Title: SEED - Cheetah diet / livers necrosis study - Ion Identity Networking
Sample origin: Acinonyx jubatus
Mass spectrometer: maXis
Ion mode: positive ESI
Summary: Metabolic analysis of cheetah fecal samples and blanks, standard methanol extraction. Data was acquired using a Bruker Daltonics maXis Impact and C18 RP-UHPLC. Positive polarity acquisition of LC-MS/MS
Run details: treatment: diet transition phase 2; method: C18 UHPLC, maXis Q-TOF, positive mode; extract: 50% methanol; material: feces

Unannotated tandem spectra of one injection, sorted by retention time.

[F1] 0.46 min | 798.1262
132.0797 / 4
142.0637 / 2
148.0760 / 3
159.0903 / 4
160.0761 / 100
161.0786 / 13
177.1026 / 100
178.1034 / 11
622.0306 / 3

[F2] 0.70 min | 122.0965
77.0397 / 48
79.0552 / 53
80.0545 / 4
95.0500 / 22
103.0545 / 78
104.0629 / 5
105.0447 / 18
105.0699 / 100
106.0511 / 5
106.0729 / 17

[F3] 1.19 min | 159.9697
91.0523 / 4
97.9676 / 2
103.0561 / 5
115.0554 / 15
117.0691 / 22
127.0536 / 8
128.0517 / 5
142.0639 / 3
143.0721 / 33
144.0811 / 100
155.0617 / 7
156.0607 / 2

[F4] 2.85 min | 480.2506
86.0972 / 13
116.0667 / 5
128.1055 / 6
129.1023 / 11
136.0781 / 6
157.1000 / 7
158.1002 / 7
159.0927 / 11
173.1282 / 100
185.0914 / 5
201.1240 / 10
212.1027 / 12
299.1332 / 6
316.1637 / 13
336.6819 / 7
340.1613 / 10
371.1909 / 5
444.2271 / 10

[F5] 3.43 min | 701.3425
86.0945 / 10
104.0516 / 11
159.0582 / 20
162.0543 / 9
201.0697 / 10
220.1356 / 21
245.1851 / 24
248.1279 / 23
267.1169 / 33
275.1378 / 9
293.0952 / 100
294.0998 / 12
295.0857 / 8
302.1518 / 15
406.1814 / 21
407.1844 / 14
537.2780 / 13
644.0057 / 13

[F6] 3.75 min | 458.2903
86.1007 / 5
120.0803 / 10
458.2915 / 100

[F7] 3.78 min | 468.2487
180.1013 / 5
211.1198 / 2
225.1374 / 3
283.1431 / 3
285.1607 / 27
286.1569 / 3
343.1686 / 21
344.1738 / 100
345.1758 / 33
346.1842 / 3
465.2829 / 3
466.2781 / 4
468.2506 / 10

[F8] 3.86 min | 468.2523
126.0902 / 5
150.0566 / 10
166.0852 / 10
180.1035 / 5
181.0217 / 5
224.0682 / 5
237.0574 / 5
271.1388 / 9
281.1286 / 7
285.1613 / 20
299.1790 / 7
301.1532 / 10
303.1640 / 6
343.1675 / 20
344.1725 / 100
345.1796 / 56
346.1811 / 11
468.2454 / 6

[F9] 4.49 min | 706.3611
293.1298 / 3
398.1794 / 3
414.2170 / 2
458.2094 / 100
459.2116 / 32
460.2215 / 5
582.2873 / 6
583.2978 / 3
706.3604 / 71

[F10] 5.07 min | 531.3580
144.0818 / 7
388.2781 / 14
399.1860 / 5
435.2034 / 6
443.2044 / 5
461.2203 / 5
479.2415 / 5
529.3443 / 4
531.3581 / 100

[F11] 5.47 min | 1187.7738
389.2694 / 28
390.2729 / 12
391.2766 / 3
411.2512 / 100
412.2546 / 26
413.2648 / 15
414.2693 / 3
799.5108 / 11
800.5152 / 6
815.4778 / 5
816.4818 / 3

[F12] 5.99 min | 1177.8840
339.2692 / 6
355.2633 / 5
357.2794 / 100
358.2829 / 27
359.2856 / 4
373.2737 / 10
374.2779 / 3
375.2889 / 16
376.2928 / 5
783.5779 / 4
784.5787 / 3
785.5904 / 8
786.5949 / 5

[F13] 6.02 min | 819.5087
413.2699 / 4
429.2310 / 52
430.2336 / 8
431.2222 / 3
435.2492 / 4
447.2433 / 85
448.2460 / 17
465.2526 / 28
467.2599 / 4
819.5084 / 100

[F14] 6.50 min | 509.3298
159.1180 / 6
164.0858 / 6
165.0910 / 100
166.0948 / 13
201.1242 / 5
205.1226 / 41
206.1231 / 4
245.0483 / 97
285.0780 / 30
455.3109 / 8
471.2737 / 12
477.2917 / 5
487.2822 / 5
489.2898 / 18
507.2916 / 5

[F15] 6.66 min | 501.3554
499.3426 / 7
501.3560 / 100

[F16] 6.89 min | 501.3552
397.2379 / 8
415.2539 / 10
433.2643 / 9
451.2683 / 8
499.3391 / 100
501.3519 / 71

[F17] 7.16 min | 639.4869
283.2635 / 8
321.2104 / 22
339.2198 / 75
340.2252 / 18
357.2327 / 100
358.2355 / 15
375.2444 / 40
376.2469 / 10
639.4874 / 21

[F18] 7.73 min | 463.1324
147.0688 / 9
149.0444 / 14
207.0319 / 16
223.0649 / 66
224.0647 / 17
225.0428 / 100
226.0461 / 14
227.0442 / 14
266.9989 / 14
281.0505 / 47
282.0551 / 10
283.0530 / 12
285.0063 / 8
299.0617 / 79
300.0639 / 30
301.0586 / 20
302.0650 / 9
355.0698 / 9

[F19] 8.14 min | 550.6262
298.3494 / 4
550.6296 / 100

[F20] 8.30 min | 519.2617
307.1143 / 10
363.1747 / 14
364.1760 / 7
519.2593 / 100

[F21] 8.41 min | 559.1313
209.0350 / 2
223.0615 / 5
224.0638 / 3
225.0593 / 5
226.0423 / 4
227.0412 / 3
267.0016 / 3
283.0520 / 5
286.0118 / 3
287.0078 / 7
299.0588 / 5
301.0610 / 6
355.0692 / 4
356.0683 / 4
357.0693 / 9
358.0712 / 3
373.0972 / 3
559.1303 / 100

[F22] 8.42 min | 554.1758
207.0343 / 17
223.0642 / 79
224.0655 / 20
225.0445 / 47
226.0434 / 11
266.9987 / 13
281.0522 / 21
282.0490 / 8
285.0081 / 29
299.0631 / 52
300.0680 / 12
355.0706 / 100
356.0727 / 34
357.0669 / 20
371.1010 / 14
550.6279 / 14
551.6311 / 58
552.6472 / 14

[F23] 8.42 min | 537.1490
73.0476 / 9
223.0648 / 63
224.0639 / 10
225.0441 / 48
226.0447 / 12
256.2624 / 17
267.0003 / 24
268.0034 / 10
281.0540 / 14
285.0096 / 70
286.0106 / 11
299.0643 / 35
300.0623 / 18
301.0633 / 8
355.0711 / 100
356.0726 / 29
357.0655 / 26
371.1013 / 13

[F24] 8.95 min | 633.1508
223.0632 / 7
224.0664 / 3
225.0475 / 4
281.0483 / 3
283.0455 / 2
283.2610 / 2
285.0102 / 2
287.0045 / 3
299.0617 / 3
300.0647 / 3
301.0627 / 3
356.0732 / 8
357.0705 / 14
358.0674 / 3
360.0321 / 3
373.1011 / 3
431.0894 / 3
633.1497 / 100

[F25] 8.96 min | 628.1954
223.0639 / 59
224.0638 / 12
225.0428 / 18
267.0000 / 11
281.0505 / 16
285.0106 / 36
297.0833 / 11
299.0639 / 41
300.0631 / 11
301.0620 / 10
341.0214 / 8
355.0708 / 100
356.0690 / 32
357.0696 / 16
359.0269 / 19
371.1014 / 24
372.0998 / 8
429.0876 / 8

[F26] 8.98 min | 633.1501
73.0459 / 2
223.0648 / 9
224.0654 / 3
225.0618 / 5
227.0418 / 2
268.9972 / 3
281.0505 / 3
287.0093 / 4
299.0587 / 4
300.0674 / 2
301.0652 / 4
355.0714 / 6
356.0717 / 7
357.0679 / 14
358.0729 / 4
361.0249 / 2
373.0989 / 5
633.1498 / 100

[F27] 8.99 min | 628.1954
73.0458 / 8
149.0449 / 9
223.0638 / 52
224.0635 / 9
225.0431 / 14
266.9991 / 19
281.0523 / 20
285.0105 / 33
286.0131 / 9
297.0811 / 9
299.0624 / 46
300.0648 / 10
341.0169 / 13
355.0703 / 100
356.0696 / 48
357.0701 / 18
359.0301 / 23
371.1024 / 22

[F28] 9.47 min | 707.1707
223.0649 / 4
225.0621 / 2
281.0503 / 3
283.0470 / 2
285.0077 / 4
297.0807 / 2
299.0674 / 4
300.0667 / 2
301.0630 / 3
343.0158 / 3
355.0708 / 7
356.0723 / 6
357.0690 / 11
358.0661 / 3
359.0281 / 3
361.0272 / 3
373.1024 / 3
707.1680 / 100

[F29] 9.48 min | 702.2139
149.0461 / 11
223.0634 / 47
225.0425 / 16
266.9992 / 15
281.0517 / 26
285.0117 / 21
299.0630 / 40
300.0636 / 13
341.0167 / 20
355.0701 / 100
356.0689 / 31
357.0683 / 20
359.0281 / 34
360.0284 / 10
371.1012 / 25
429.0880 / 22
430.0852 / 13
445.1195 / 11

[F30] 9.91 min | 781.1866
149.0463 / 3
223.0627 / 5
281.0507 / 5
285.0128 / 4
299.0633 / 10
300.0648 / 4
301.0609 / 4
343.0196 / 4
355.0706 / 13
356.0691 / 12
357.0658 / 17
358.0687 / 4
359.0314 / 5
361.0268 / 5
372.1025 / 5
373.0959 / 4
429.0865 / 4
781.1889 / 100

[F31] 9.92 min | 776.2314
223.0649 / 33
225.0423 / 11
267.0007 / 14
281.0513 / 17
285.0102 / 17
297.0808 / 11
299.0632 / 38
300.0632 / 11
341.0181 / 15
355.0702 / 100
356.0721 / 34
357.0689 / 22
359.0297 / 27
360.0305 / 12
371.1044 / 34
372.1040 / 16
429.0891 / 26
430.0884 / 13

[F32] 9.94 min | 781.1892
223.0650 / 12
281.0520 / 4
299.0622 / 8
300.0649 / 7
301.0616 / 7
343.0191 / 5
355.0696 / 17
356.0698 / 14
357.0679 / 20
358.0697 / 5
359.0305 / 7
360.0300 / 6
361.0300 / 5
371.1051 / 7
372.1004 / 4
373.0974 / 7
430.0854 / 4
781.1873 / 100

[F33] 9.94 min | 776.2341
223.0635 / 33
225.0433 / 10
281.0528 / 19
285.0092 / 25
297.0812 / 9
299.0623 / 46
300.0657 / 11
341.0176 / 18
355.0712 / 100
356.0685 / 37
357.0677 / 19
359.0288 / 35
360.0298 / 12
371.1031 / 40
372.1020 / 15
429.0890 / 29
430.0890 / 11
445.1241 / 10

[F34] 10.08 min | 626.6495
190.9023 / 12
283.2731 / 4
286.0114 / 4
310.3156 / 5
340.3601 / 6
416.9766 / 6
455.9859 / 4
456.9903 / 5
477.9951 / 8
478.9898 / 5
541.0071 / 27
542.0043 / 5
559.0225 / 10
560.0174 / 5
622.0245 / 7
623.0299 / 100
624.0335 / 94
625.0383 / 16

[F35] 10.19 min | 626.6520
190.9008 / 4
290.9279 / 4
351.9545 / 3
355.0775 / 7
411.9816 / 4
413.9779 / 7
414.9878 / 5
477.9976 / 5
478.9909 / 5
540.0029 / 6
541.0110 / 13
542.0042 / 5
559.0357 / 3
622.0330 / 8
623.0330 / 100
624.0346 / 77
624.5489 / 3
625.0441 / 7

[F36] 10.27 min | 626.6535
190.9015 / 13
270.9374 / 5
285.0054 / 4
352.9446 / 4
354.9654 / 4
355.0695 / 5
457.0099 / 5
475.9942 / 6
477.9932 / 6
478.9956 / 10
540.0082 / 5
541.0128 / 16
542.0074 / 4
559.0251 / 4
622.0344 / 8
623.0320 / 100
624.0356 / 60
625.0340 / 11

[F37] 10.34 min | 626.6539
190.9007 / 3
333.9401 / 4
355.0685 / 6
373.9614 / 3
412.9802 / 4
414.9785 / 5
456.9929 / 5
457.9887 / 4
458.9900 / 5
477.9851 / 5
478.9918 / 5
541.0135 / 13
542.0128 / 8
559.0212 / 6
560.0250 / 5
623.0309 / 100
624.0327 / 59
625.0342 / 9

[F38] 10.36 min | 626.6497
190.9030 / 9
223.0619 / 4
351.9615 / 3
355.0705 / 5
371.0961 / 3
394.9757 / 4
476.9926 / 4
477.9849 / 3
479.0009 / 4
540.0042 / 5
541.0101 / 10
542.0151 / 7
559.0151 / 3
560.0115 / 3
622.0389 / 3
623.0327 / 100
624.0360 / 71
625.0275 / 10

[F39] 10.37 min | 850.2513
223.0644 / 24
266.9991 / 9
281.0527 / 16
285.0110 / 20
297.0834 / 10
299.0625 / 26
300.0638 / 9
341.0177 / 12
355.0704 / 100
356.0724 / 29
357.0685 / 22
359.0306 / 23
360.0321 / 9
371.1014 / 39
372.1018 / 12
373.0968 / 10
429.0880 / 25
445.1194 / 10

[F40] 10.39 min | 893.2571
149.0457 / 12
223.0643 / 14
239.0958 / 10
281.0532 / 17
285.0098 / 8
299.0647 / 29
300.0603 / 8
341.0189 / 13
355.0701 / 100
356.0706 / 23
357.0696 / 19
359.0268 / 18
360.0269 / 9
371.1013 / 25
372.1016 / 11
429.0909 / 26
430.0847 / 12
445.1200 / 10

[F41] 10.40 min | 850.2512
223.0638 / 22
225.0418 / 9
281.0529 / 15
285.0107 / 15
297.0813 / 10
299.0622 / 28
300.0652 / 10
341.0205 / 12
355.0701 / 100
356.0715 / 33
357.0703 / 18
359.0303 / 26
371.1010 / 33
372.1015 / 10
373.0952 / 9
429.0882 / 22
430.0855 / 11
445.1190 / 10

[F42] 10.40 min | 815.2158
73.0472 / 11
147.0666 / 12
149.0442 / 24
167.0557 / 16
221.0842 / 28
225.0436 / 24
239.0973 / 26
281.0514 / 28
285.0097 / 22
299.0628 / 64
300.0635 / 25
341.0195 / 16
344.9753 / 10
355.0701 / 100
356.0705 / 35
357.0718 / 11
359.0291 / 27
415.0357 / 16

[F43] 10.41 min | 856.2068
223.0651 / 20
281.0504 / 15
285.0100 / 16
286.0159 / 13
299.0630 / 19
300.0619 / 13
341.0174 / 14
355.0691 / 45
356.0713 / 49
357.0703 / 61
358.0699 / 33
359.0302 / 22
360.0299 / 11
371.1022 / 20
372.0992 / 12
373.0949 / 11
375.0814 / 16
856.2079 / 100

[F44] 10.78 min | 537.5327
223.0673 / 5
273.7959 / 5
281.0498 / 5
281.2543 / 5
281.2951 / 20
282.2809 / 100
283.2838 / 15
299.3053 / 17
318.7941 / 24
336.8031 / 18
354.8094 / 5
363.1684 / 6
363.7907 / 25
371.1615 / 7
381.8020 / 13
408.7838 / 16
426.8010 / 10
453.7851 / 12

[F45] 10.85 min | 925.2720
223.0630 / 15
281.0528 / 15
285.0095 / 11
299.0617 / 22
341.0192 / 13
355.0707 / 100
356.0718 / 35
357.0678 / 23
359.0306 / 25
360.0283 / 8
371.1011 / 40
372.1028 / 17
373.1009 / 12
429.0886 / 33
430.0869 / 9
431.0855 / 10
445.1181 / 13
922.0056 / 11

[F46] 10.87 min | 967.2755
167.0538 / 10
221.0818 / 17
223.0638 / 12
239.0926 / 14
281.0493 / 24
285.0103 / 20
299.0621 / 22
341.0154 / 20
355.0692 / 100
356.0697 / 43
357.0677 / 19
359.0292 / 36
371.1006 / 44
372.1028 / 17
415.0379 / 16
429.0881 / 62
430.0898 / 28
445.1232 / 10

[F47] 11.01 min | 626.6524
190.9011 / 11
223.0652 / 7
290.9399 / 4
299.0607 / 7
355.0637 / 8
359.0264 / 4
415.9742 / 5
476.0065 / 4
477.9901 / 4
478.9933 / 5
541.0101 / 26
542.0154 / 4
559.0225 / 6
560.0164 / 7
622.0294 / 6
623.0333 / 100
624.0312 / 76
625.0401 / 9

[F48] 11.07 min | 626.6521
91.0593 / 5
190.9032 / 26
285.0083 / 8
299.0679 / 6
311.9431 / 8
355.0687 / 21
356.0748 / 10
412.9800 / 5
476.9932 / 7
541.0074 / 9
542.0082 / 5
559.0126 / 5
622.9678 / 5
623.0311 / 100
624.0312 / 83
625.0296 / 8

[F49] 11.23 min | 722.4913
439.2037 / 3
495.2656 / 24
496.2678 / 5
551.3324 / 23
552.3316 / 7
553.3345 / 3
607.3911 / 24
608.3954 / 10
609.3959 / 2
663.4518 / 15
664.4597 / 8
685.4352 / 100
686.4381 / 31

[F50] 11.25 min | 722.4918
439.2015 / 8
495.2666 / 23
496.2720 / 8
551.3304 / 23
552.3337 / 9
553.3378 / 3
607.3923 / 18
608.3965 / 8
609.4006 / 2
663.4521 / 15
664.4592 / 6
685.4357 / 100
686.4392 / 30

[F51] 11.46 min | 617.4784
207.0310 / 4
245.9385 / 3
267.9427 / 3
289.9414 / 6
351.9589 / 3
371.9644 / 4
393.9658 / 10
413.9762 / 9
415.9760 / 5
455.9869 / 8
475.9945 / 8
477.9898 / 17
519.9963 / 4
540.0049 / 38
558.0177 / 16
559.5164 / 100
560.5228 / 36
561.5275 / 7

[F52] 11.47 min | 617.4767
156.9867 / 3
269.9384 / 3
289.9426 / 3
291.9362 / 3
331.9569 / 4
393.9695 / 9
413.9765 / 5
415.9704 / 5
433.9823 / 3
455.9902 / 4
475.9897 / 10
477.9890 / 11
540.0055 / 32
558.0123 / 10
559.5193 / 100
560.5231 / 37
561.5320 / 4
615.5693 / 5

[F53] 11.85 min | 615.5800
615.4238 / 1
615.5800 / 100
